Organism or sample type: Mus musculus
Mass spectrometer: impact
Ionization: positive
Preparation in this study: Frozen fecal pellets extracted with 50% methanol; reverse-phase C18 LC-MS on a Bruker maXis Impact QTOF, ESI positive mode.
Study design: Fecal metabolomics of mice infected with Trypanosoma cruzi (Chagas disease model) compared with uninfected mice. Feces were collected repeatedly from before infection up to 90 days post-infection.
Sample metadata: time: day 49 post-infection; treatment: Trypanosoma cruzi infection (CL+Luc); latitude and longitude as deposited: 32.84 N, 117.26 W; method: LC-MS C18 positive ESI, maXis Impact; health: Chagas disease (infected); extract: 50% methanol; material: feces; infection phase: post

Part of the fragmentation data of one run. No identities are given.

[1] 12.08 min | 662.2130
117.0974:5190
133.0895:5043
226.9573:6215
388.2476:3222
438.2897:4770
447.2938:3222
453.2944:4143
475.3076:4436
482.3165:3662
496.3409:3955
496.8373:3054
525.3562:4184
533.3518:3095
548.3589:3535
562.8725:3222
627.9224:3222
659.4489:5336
659.6944:9999

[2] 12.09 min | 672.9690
117.0959:4619
175.1370:5414
313.2026:5185
409.2737:7987
431.2816:5039
438.2959:4909
460.3061:5395
467.3129:9999
489.3223:4992
496.3313:8412
525.8566:5248
547.3610:5200
548.3569:5234
554.3740:4780
577.3862:4943
612.4139:4619
669.4344:9140
669.9356:9838

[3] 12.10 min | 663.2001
117.0977:498
158.9689:291
226.9554:346
402.2611:328
424.2733:439
432.2748:303
446.2931:316
461.2989:365
467.3135:372
504.8351:281
511.3347:291
518.3467:362
525.3563:444
548.3609:313
583.3954:388
583.9113:281
598.4086:293
663.2014:9999

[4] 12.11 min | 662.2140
117.0958:6445
158.9713:6323
424.2758:6718
431.2814:7626
438.2826:6596
438.7924:6445
453.3009:6533
461.2919:7236
467.3117:6567
482.3202:9784
496.3338:8359
496.8355:6869
504.3364:6684
525.3523:9999
540.3580:7201
555.3743:7079
569.3806:6352
606.3988:7626

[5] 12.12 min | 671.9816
117.0971:5566
133.0914:4860
380.2477:5888
409.2694:5751
438.2919:8114
447.2964:5170
454.2872:4663
460.3039:5136
461.2943:4892
467.3134:9506
496.3305:6225
525.3548:8739
541.3471:5029
570.3694:5722
584.3899:5063
669.4351:9276
669.9363:9999
670.4380:9189

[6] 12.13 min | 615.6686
87.0505:429
117.0966:557
226.9548:1002
342.7267:342
395.2627:495
409.2719:462
424.2752:408
453.2969:635
467.3145:375
482.3178:417
496.3307:437
540.3564:313
611.9015:355
612.4039:817
612.9126:342
615.6721:9999

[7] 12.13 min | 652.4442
117.0975:749
158.9677:855
226.9547:859
395.2545:626
438.2932:533
447.2940:613
482.3199:703
482.8162:584
496.3395:834
497.3248:910
525.3546:618
540.3593:660
637.4354:622
648.9461:1349
649.1960:740
649.4313:1087
650.4183:596
652.4446:9999

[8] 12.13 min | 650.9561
117.0948:1417
226.9560:4394
375.2325:1313
380.7495:1378
409.7706:1495
453.2932:1300
460.8027:1391
482.3149:1431
497.3235:1872
555.3616:1327
583.3942:1573
637.4333:1495
647.4272:2717
648.4387:7426
648.6941:9999
648.9404:7084
649.1900:4238
649.4408:3928

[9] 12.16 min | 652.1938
117.0976:508
226.9562:756
233.1786:552
424.2705:527
438.2901:442
447.2961:461
482.3193:458
489.3185:466
496.3297:897
497.3290:428
525.3521:635
540.3636:431
555.3633:425
627.9306:419
648.6818:660
648.9513:516
649.4366:858
652.1935:9999

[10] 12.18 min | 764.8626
175.1374:749
380.2486:1011
389.2522:702
409.2706:1358
438.2905:1671
447.2943:954
467.3101:1589
467.8140:941
496.3303:1288
496.8350:765
505.3387:738
525.3532:1056
525.8529:752
554.3736:910
621.4188:741
679.4604:868
737.5026:959
764.8634:9999

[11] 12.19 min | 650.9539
175.1380:6825
380.2478:5165
402.2609:4357
409.2681:4306
424.2733:4257
467.3135:6674
468.3134:4760
482.3151:5414
496.3332:8437
497.3235:5087
511.8363:4282
518.3394:6572
525.3560:7304
554.3759:5439
555.3640:4357
648.4385:9999
648.9393:6220
649.4288:6323

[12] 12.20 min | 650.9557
117.0957:4936
175.1375:5668
380.2528:5698
409.2738:5947
410.2637:5087
424.2714:5263
467.3099:6279
482.3123:7240
489.3218:5087
525.8551:4785
540.3579:5517
554.3782:7065
583.3923:4885
637.4159:4885
648.4339:9999
648.6884:6201
648.9398:5190
649.4283:8832
